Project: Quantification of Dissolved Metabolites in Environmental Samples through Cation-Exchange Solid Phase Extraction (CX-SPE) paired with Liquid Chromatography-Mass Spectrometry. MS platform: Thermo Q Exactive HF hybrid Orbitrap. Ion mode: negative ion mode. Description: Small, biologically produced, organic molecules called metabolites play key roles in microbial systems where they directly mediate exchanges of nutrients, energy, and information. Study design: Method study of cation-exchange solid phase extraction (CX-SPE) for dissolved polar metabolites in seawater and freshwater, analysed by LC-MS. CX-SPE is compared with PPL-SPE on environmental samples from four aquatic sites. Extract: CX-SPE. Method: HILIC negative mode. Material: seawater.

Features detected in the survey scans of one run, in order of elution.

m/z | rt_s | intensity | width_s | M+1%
137.071 | 259 | 3.7e4 | 17 | -
137.940 | 260 | 2.1e5 | 257 | -
204.089 | 260 | 1.0e5 | 7 | -
127.050 | 260 | 7.7e4 | 5 | -
227.105 | 260 | 6.2e4 | 15 | -
94.997 | 260 | 4.9e4 | 69 | -
61.116 | 261 | 1.8e5 | 22 | -
185.083 | 261 | 1.7e5 | 21 | -
152.046 | 261 | 9.2e4 | 5 | -
179.057 | 261 | 7.1e4 | 34 | -
164.046 | 261 | 6.5e4 | 17 | -
164.065 | 261 | 5.7e4 | 25 | -
181.051 | 261 | 5.5e4 | 9 | -
101.035 | 261 | 4.7e4 | 11 | -
178.073 | 261 | 4.4e4 | 19 | -
93.028 | 261 | 4.0e4 | 17 | -
139.998 | 262 | 1.1e5 | 11 | -
212.019 | 262 | 8.4e4 | 39 | -
239.093 | 262 | 3.9e4 | 24 | -
420.170 | 263 | 5.1e4 | 21 | -
93.020 | 263 | 4.7e4 | 6 | -
199.007 | 263 | 4.2e4 | 25 | -
386.183 | 263 | 3.7e4 | 47 | -
226.010 | 265 | 6.1e4 | 81 | -
100.960 | 265 | 4.6e4 | 58 | -
115.050 | 265 | 4.2e4 | 35 | -
214.080 | 266 | 2.4e5 | 201 | -
167.053 | 266 | 1.5e5 | 79 | -
173.957 | 266 | 1.2e5 | 48 | -
212.132 | 266 | 7.8e4 | 43 | -
194.940 | 266 | 5.3e4 | 34 | -
215.010 | 266 | 5.1e4 | 31 | -
139.937 | 266 | 3.7e4 | 9 | -
122.035 | 267 | 2.7e5 | 5 | -
184.062 | 267 | 1.4e5 | 4 | -
225.090 | 267 | 1.3e5 | 5 | -
133.040 | 267 | 1.1e5 | 4 | -
216.089 | 267 | 1.1e5 | 6 | -
210.078 | 267 | 1.1e5 | 7 | -
239.106 | 267 | 7.7e4 | 5 | -
122.071 | 267 | 6.7e4 | 13 | -
218.105 | 267 | 4.9e4 | 11 | -
159.030 | 267 | 4.8e4 | 9 | -
197.083 | 267 | 4.8e4 | 13 | -
122.024 | 267 | 4.3e4 | 58 | -
379.138 | 267 | 4.0e4 | 31 | -
124.001 | 267 | 3.9e4 | 35 | -
78.973 | 267 | 3.7e4 | 38 | -
90.009 | 268 | 2.7e5 | 4 | -
146.071 | 268 | 2.7e5 | 5 | -
123.067 | 268 | 2.6e5 | 6 | -
116.024 | 268 | 2.6e5 | 5 | -
135.067 | 268 | 2.6e5 | 5 | -
173.083 | 268 | 2.5e5 | 5 | -
144.056 | 268 | 2.5e5 | 5 | -
187.062 | 268 | 2.0e5 | 6 | -
89.013 | 268 | 1.9e5 | 5 | -
190.073 | 268 | 1.7e5 | 12 | -
200.094 | 268 | 1.6e5 | 5 | -
191.093 | 268 | 1.1e5 | 7 | -
188.094 | 268 | 1.1e5 | 7 | -
146.035 | 268 | 1.1e5 | 18 | -
94.040 | 268 | 1.0e5 | 7 | -
133.059 | 268 | 8.8e4 | 5 | -
125.899 | 268 | 8.7e4 | 30 | -
243.100 | 268 | 8.2e4 | 6 | -
237.090 | 268 | 7.9e4 | 7 | -
92.032 | 268 | 7.9e4 | 22 | -
230.105 | 268 | 7.8e4 | 19 | -
188.057 | 268 | 7.6e4 | 22 | -
176.082 | 268 | 6.7e4 | 40 | -
176.057 | 268 | 6.0e4 | 20 | -
139.050 | 268 | 5.9e4 | 41 | -
223.074 | 268 | 5.8e4 | 5 | -
211.074 | 268 | 5.3e4 | 7 | -
205.073 | 268 | 4.2e4 | 14 | -
79.956 | 269 | 1.8e5 | 23 | -
147.019 | 269 | 4.7e4 | 30 | -
99.055 | 269 | 5.6e4 | 97 | -
212.017 | 273 | 7.1e4 | 8 | -
210.932 | 274 | 9.6e4 | 28 | -
174.954 | 274 | 7.8e4 | 42 | -
313.932 | 274 | 4.8e4 | 69 | -
94.997 | 274 | 3.8e4 | 6 | -
61.001 | 275 | 2.8e5 | 13 | -
328.156 | 275 | 5.3e4 | 29 | -
168.992 | 275 | 5.0e4 | 32 | -
288.910 | 275 | 4.4e4 | 29 | -
250.145 | 275 | 4.3e4 | 13 | -
93.008 | 276 | 1.8e5 | 9 | -
155.035 | 277 | 6.8e4 | 11 | -
187.073 | 277 | 6.2e4 | 8 | -
142.040 | 277 | 5.9e4 | 23 | -
179.057 | 277 | 5.2e4 | 18 | -
147.030 | 277 | 4.5e4 | 10 | -
215.010 | 277 | 4.4e4 | 9 | -
211.074 | 277 | 4.2e4 | 6 | -
227.143 | 279 | 3.9e4 | 5 | -
230.105 | 279 | 3.9e4 | 10 | -
178.073 | 279 | 3.9e4 | 7 | -
122.035 | 280 | 2.3e5 | 10 | -
265.896 | 280 | 1.1e5 | 15 | -
123.067 | 281 | 1.9e5 | 7 | -
167.053 | 281 | 1.2e5 | 9 | -
76.987 | 281 | 9.4e4 | 4 | -
123.019 | 281 | 5.9e4 | 31 | -
98.035 | 281 | 5.2e4 | 15 | -
112.039 | 281 | 5.2e4 | 13 | -
199.073 | 281 | 4.7e4 | 10 | -
93.028 | 281 | 4.6e4 | 8 | -
94.963 | 281 | 4.5e4 | 21 | -
176.057 | 281 | 4.3e4 | 14 | -
61.010 | 281 | 4.3e4 | 12 | -
99.008 | 282 | 4.3e4 | 5 | -
214.081 | 283 | 2.0e5 | 8 | -
99.044 | 284 | 5.2e4 | 25 | -
261.097 | 285 | 1.1e5 | 35 | -
177.078 | 286 | 1.5e5 | 6 | -
134.071 | 286 | 1.1e5 | 5 | -
61.017 | 286 | 8.9e4 | 27 | -
265.157 | 286 | 4.0e4 | 15 | -
186.078 | 287 | 2.5e5 | 6 | -
122.035 | 287 | 2.3e5 | 4 | -
138.066 | 287 | 2.0e5 | 5 | -
90.009 | 287 | 2.0e5 | 10 | -
149.046 | 287 | 1.5e5 | 4 | -
117.020 | 287 | 5.7e4 | 7 | -
257.240 | 287 | 5.3e4 | 30 | -
164.046 | 287 | 5.3e4 | 8 | -
211.074 | 287 | 5.1e4 | 8 | -
190.503 | 288 | 4.1e4 | 9 | -
110.939 | 289 | 4.0e4 | 21 | -
139.032 | 290 | 2.0e5 | 26 | -
156.988 | 290 | 8.6e4 | 21 | -
285.271 | 290 | 4.8e4 | 12 | -
228.205 | 290 | 4.4e4 | 35 | -
205.050 | 290 | 3.7e4 | 39 | -
313.932 | 291 | 1.4e5 | 8 | -
157.012 | 291 | 5.3e4 | 20 | -
103.039 | 291 | 4.6e4 | 11 | -
185.154 | 291 | 4.6e4 | 16 | -
61.036 | 292 | 6.4e4 | 18 | -
121.059 | 292 | 3.6e4 | 23 | -
61.978 | 294 | 1.7e5 | 10 | -
167.053 | 294 | 1.5e5 | 22 | -
215.838 | 294 | 6.4e4 | 14 | -
165.041 | 294 | 4.8e4 | 20 | -
226.801 | 295 | 7.5e4 | 8 | -
251.032 | 296 | 1.6e5 | 23 | -
61.027 | 296 | 6.5e4 | 21 | -
159.886 | 296 | 6.4e4 | 8 | -
93.017 | 296 | 4.1e4 | 6 | -
379.139 | 296 | 3.8e4 | 13 | -
316.740 | 297 | 2.2e5 | 9 | -
318.738 | 297 | 9.5e4 | 11 | -
94.962 | 297 | 4.7e4 | 49 | -
61.011 | 297 | 3.7e4 | 6 | -
61.861 | 298 | 1.3e5 | 5 | -
213.186 | 298 | 3.8e4 | 7 | -
224.803 | 299 | 8.6e4 | 17 | -
251.823 | 299 | 8.5e4 | 10 | -
249.970 | 299 | 1.4e5 | 99 | -
61.005 | 299 | 4.9e4 | 9 | -
293.761 | 300 | 5.9e4 | 18 | -
62.013 | 301 | 6.9e4 | 7 | -
61.017 | 301 | 6.5e4 | 7 | -
186.905 | 302 | 2.4e5 | 13 | -
62.114 | 302 | 1.9e5 | 10 | -
61.961 | 302 | 1.6e5 | 6 | -
61.951 | 302 | 9.1e4 | 12 | -
293.753 | 302 | 6.1e4 | 11 | -
101.980 | 302 | 4.6e4 | 15 | -
221.875 | 303 | 1.8e5 | 17 | -
223.872 | 303 | 1.5e5 | 18 | -
188.904 | 303 | 1.0e5 | 11 | -
275.073 | 303 | 7.3e4 | 9 | -
200.173 | 303 | 5.8e4 | 83 | -
111.019 | 303 | 5.4e4 | 5 | -
311.169 | 304 | 2.2e5 | 242 | -
112.998 | 304 | 9.6e4 | 12 | -
62.032 | 304 | 9.4e4 | 13 | -
61.027 | 304 | 7.4e4 | 21 | -
339.928 | 305 | 9.0e4 | 7 | -
62.023 | 305 | 9.0e4 | 14 | -
183.037 | 306 | 2.2e5 | 12 | -
325.185 | 306 | 2.1e5 | 274 | -
515.174 | 306 | 1.7e5 | 11 | -
231.944 | 306 | 1.2e5 | 12 | -
227.139 | 306 | 1.0e5 | 19 | -
297.154 | 306 | 9.1e4 | 17 | -
216.089 | 306 | 8.3e4 | 11 | -
233.155 | 306 | 5.8e4 | 26 | -
161.913 | 307 | 1.8e5 | 10 | -
304.086 | 307 | 1.4e5 | 15 | -
227.136 | 307 | 1.2e5 | 13 | -
146.024 | 307 | 7.2e4 | 9 | -
107.037 | 307 | 7.0e4 | 11 | -
186.078 | 308 | 2.5e5 | 8 | -
65.997 | 308 | 1.9e5 | 9 | -
100.039 | 308 | 1.3e5 | 59 | -
202.073 | 308 | 1.2e5 | 6 | -
69.008 | 308 | 1.1e5 | 6 | -
358.054 | 308 | 1.1e5 | 14 | -
288.058 | 308 | 9.6e4 | 6 | -
121.040 | 308 | 9.6e4 | 12 | -
134.894 | 308 | 8.6e4 | 14 | -
215.997 | 308 | 8.5e4 | 15 | -
479.104 | 308 | 7.6e4 | 10 | -
110.071 | 308 | 6.6e4 | 155 | -
228.089 | 308 | 6.0e4 | 11 | -
144.056 | 310 | 2.6e5 | 6 | -
175.062 | 310 | 2.1e5 | 10 | -
198.078 | 310 | 2.0e5 | 7 | -
89.013 | 310 | 2.0e5 | 7 | -
93.008 | 310 | 1.9e5 | 6 | -
116.024 | 310 | 1.8e5 | 10 | -
146.072 | 310 | 1.7e5 | 11 | -
172.062 | 310 | 1.6e5 | 9 | -
162.078 | 310 | 1.5e5 | 11 | -
190.073 | 310 | 1.4e5 | 9 | -
187.062 | 310 | 1.3e5 | 9 | -
137.035 | 310 | 1.3e5 | 9 | -
189.078 | 310 | 1.3e5 | 11 | -
210.078 | 310 | 1.2e5 | 6 | -
161.046 | 310 | 1.2e5 | 7 | -
160.062 | 310 | 1.1e5 | 7 | -
133.040 | 310 | 1.1e5 | 6 | -
183.067 | 310 | 9.7e4 | 10 | -
211.074 | 310 | 9.2e4 | 6 | -
203.093 | 310 | 8.2e4 | 6 | -
135.055 | 310 | 7.0e4 | 8 | -
61.998 | 311 | 8.4e4 | 49 | -
148.070 | 311 | 5.3e4 | 5 | -
113.060 | 311 | 5.1e4 | 54 | -
390.176 | 312 | 1.4e5 | 12 | 32
313.932 | 312 | 1.3e5 | 9 | -
167.053 | 312 | 9.5e4 | 8 | -
190.503 | 312 | 6.6e4 | 11 | -
212.133 | 312 | 6.5e4 | 12 | -
84.044 | 312 | 5.2e4 | 11 | -
133.059 | 312 | 4.7e4 | 8 | -
122.035 | 313 | 2.1e5 | 12 | -
94.029 | 313 | 1.7e5 | 21 | -
111.055 | 313 | 1.7e5 | 12 | -
138.030 | 313 | 3.9e4 | 31 | -
149.046 | 313 | 1.4e5 | 4 | -
135.067 | 313 | 1.1e5 | 9 | -
79.029 | 313 | 7.8e4 | 15 | -
149.076 | 313 | 6.7e4 | 15 | -
140.046 | 313 | 4.0e4 | 8 | -
201.069 | 314 | 4.3e4 | 8 | -
114.068 | 314 | 4.2e4 | 7 | -
61.116 | 315 | 1.7e5 | 17 | -
258.922 | 315 | 5.5e4 | 75 | -
211.276 | 315 | 5.3e4 | 6 | -
217.909 | 316 | 8.3e4 | 11 | -
337.331 | 316 | 7.7e4 | 75 | -
241.218 | 316 | 5.7e4 | 38 | -
219.907 | 317 | 8.1e4 | 12 | -
115.026 | 318 | 3.7e4 | 27 | -
175.062 | 319 | 1.8e5 | 6 | -
117.055 | 319 | 1.5e5 | 27 | -
108.019 | 319 | 1.4e5 | 6 | -
172.121 | 319 | 1.2e5 | 14 | -
133.065 | 319 | 7.6e4 | 14 | -
120.019 | 319 | 6.4e4 | 8 | -
158.072 | 319 | 5.9e4 | 24 | -
99.055 | 319 | 4.6e4 | 11 | -
199.097 | 319 | 4.6e4 | 7 | -
124.051 | 320 | 2.0e5 | 6 | -
107.024 | 320 | 1.8e5 | 5 | -
162.067 | 320 | 1.4e5 | 7 | -
173.083 | 320 | 1.4e5 | 5 | -
123.067 | 320 | 1.2e5 | 4 | -
173.046 | 320 | 9.6e4 | 77 | -
164.082 | 320 | 6.8e4 | 8 | -
204.089 | 320 | 5.4e4 | 10 | -
228.034 | 320 | 4.4e4 | 13 | -
199.062 | 320 | 4.3e4 | 16 | -
170.082 | 320 | 4.0e4 | 14 | -
167.053 | 321 | 1.1e5 | 12 | -
183.004 | 321 | 4.3e4 | 15 | -
226.010 | 323 | 4.6e4 | 168 | -
167.836 | 324 | 8.1e4 | 37 | -
212.131 | 325 | 6.3e4 | 12 | -
95.984 | 325 | 4.0e4 | 12 | -
187.007 | 326 | 2.2e5 | 12 | -
326.188 | 326 | 5.2e4 | 14 | -
227.135 | 327 | 5.0e4 | 13 | -
136.862 | 328 | 4.8e4 | 27 | -
103.039 | 328 | 4.1e4 | 22 | -
206.013 | 328 | 7.2e4 | 11 | -
224.093 | 328 | 6.9e4 | 22 | -
158.126 | 328 | 5.4e4 | 68 | -
144.056 | 329 | 1.5e5 | 8 | -
265.148 | 329 | 7.1e4 | 46 | -
227.105 | 329 | 4.7e4 | 30 | -
165.040 | 329 | 4.7e4 | 35 | -
110.939 | 329 | 4.5e4 | 47 | -
189.089 | 329 | 3.7e4 | 6 | -
119.024 | 330 | 7.3e4 | 6 | -
174.067 | 330 | 6.1e4 | 15 | -
242.105 | 330 | 3.6e4 | 6 | -
167.053 | 331 | 1.2e5 | 8 | -
212.134 | 331 | 4.9e4 | 7 | -
119.034 | 332 | 6.5e4 | 17 | -
61.002 | 333 | 2.4e5 | 8 | -
202.991 | 333 | 8.8e4 | 10 | -
229.063 | 333 | 7.0e4 | 17 | -
166.014 | 333 | 3.9e4 | 32 | -
346.872 | 333 | 3.8e4 | 27 | -
293.176 | 334 | 1.1e5 | 105 | -
94.962 | 334 | 4.6e4 | 65 | -
143.034 | 335 | 1.1e5 | 85 | -
125.899 | 335 | 6.8e4 | 13 | -
94.040 | 335 | 5.4e4 | 12 | -
221.155 | 336 | 5.4e4 | 50 | -
170.082 | 336 | 4.1e4 | 27 | -
74.961 | 336 | 3.7e4 | 24 | -
151.039 | 336 | 3.6e4 | 31 | -
69.008 | 337 | 9.3e4 | 11 | -
135.056 | 337 | 8.7e4 | 7 | -
104.024 | 337 | 7.3e4 | 21 | -
122.071 | 337 | 5.7e4 | 20 | -
66.009 | 338 | 2.6e5 | 11 | -
124.051 | 338 | 2.4e5 | 5 | -
162.078 | 338 | 2.2e5 | 4 | -
123.067 | 338 | 2.1e5 | 7 | -
177.078 | 338 | 2.0e5 | 7 | -
189.078 | 338 | 1.9e5 | 14 | -
146.072 | 338 | 1.9e5 | 6 | -
198.078 | 338 | 1.7e5 | 6 | -
134.071 | 338 | 1.5e5 | 7 | -
225.089 | 338 | 1.4e5 | 7 | -
190.073 | 338 | 1.3e5 | 13 | -
67.029 | 338 | 1.3e5 | 48 | -
121.040 | 338 | 1.3e5 | 15 | -
202.073 | 338 | 1.2e5 | 7 | -
174.078 | 338 | 1.2e5 | 8 | -
165.078 | 338 | 9.2e4 | 38 | -
203.093 | 338 | 8.4e4 | 14 | -
84.019 | 338 | 7.2e4 | 27 | -
164.046 | 338 | 6.9e4 | 15 | -
135.030 | 338 | 6.7e4 | 14 | -
140.046 | 338 | 5.2e4 | 46 | -
150.030 | 338 | 5.1e4 | 8 | -
230.105 | 338 | 4.6e4 | 14 | -
205.073 | 338 | 4.6e4 | 8 | -
137.071 | 338 | 4.1e4 | 18 | -
135.970 | 338 | 3.7e4 | 24 | -
61.001 | 339 | 3.0e5 | 9 | -
117.091 | 339 | 3.7e4 | 11 | -
212.132 | 340 | 6.8e4 | 17 | -
171.831 | 340 | 5.8e4 | 19 | -
227.131 | 340 | 5.8e4 | 41 | -
239.113 | 340 | 5.5e4 | 125 | -
265.157 | 340 | 4.2e4 | 66 | -
191.009 | 341 | 1.1e5 | 35 | -
107.060 | 342 | 9.6e4 | 16 | -
152.046 | 342 | 5.7e4 | 11 | -
94.996 | 342 | 4.4e4 | 46 | -
149.083 | 342 | 4.0e4 | 34 | -
141.000 | 343 | 1.3e5 | 32 | -
207.050 | 343 | 4.6e4 | 17 | -
263.917 | 344 | 3.8e4 | 9 | -
167.053 | 344 | 1.4e5 | 13 | -
136.942 | 344 | 4.5e4 | 28 | -
228.205 | 344 | 4.1e4 | 7 | -
61.009 | 344 | 3.7e4 | 8 | -
312.173 | 345 | 4.9e4 | 116 | -
82.960 | 345 | 4.2e4 | 9 | -
61.017 | 346 | 6.4e4 | 22 | -
228.070 | 347 | 4.8e4 | 72 | -
328.156 | 347 | 4.6e4 | 105 | -
187.098 | 348 | 4.3e4 | 58 | -
167.053 | 349 | 1.4e5 | 4 | -
61.003 | 349 | 5.9e4 | 7 | -
92.032 | 349 | 5.3e4 | 36 | -
183.004 | 350 | 2.1e5 | 15 | -
169.834 | 350 | 1.1e5 | 42 | -
134.864 | 350 | 9.2e4 | 81 | -
171.102 | 350 | 5.7e4 | 40 | -
61.116 | 351 | 1.4e5 | 12 | -
132.867 | 351 | 1.4e5 | 78 | -
212.017 | 352 | 8.0e4 | 12 | -
157.086 | 352 | 4.6e4 | 76 | -
228.205 | 352 | 4.1e4 | 40 | -
134.071 | 353 | 1.6e5 | 17 | -
167.053 | 353 | 1.4e5 | 32 | -
109.051 | 353 | 9.9e4 | 19 | -
94.040 | 353 | 7.1e4 | 6 | -
243.100 | 353 | 5.3e4 | 14 | -
155.035 | 353 | 5.0e4 | 9 | -
93.045 | 353 | 4.6e4 | 38 | -
275.093 | 353 | 3.7e4 | 20 | -
97.999 | 355 | 1.3e5 | 14 | -
124.051 | 355 | 2.7e5 | 43 | -
96.056 | 355 | 2.0e5 | 39 | -
108.056 | 355 | 1.9e5 | 39 | -
104.024 | 355 | 6.7e4 | 17 | -
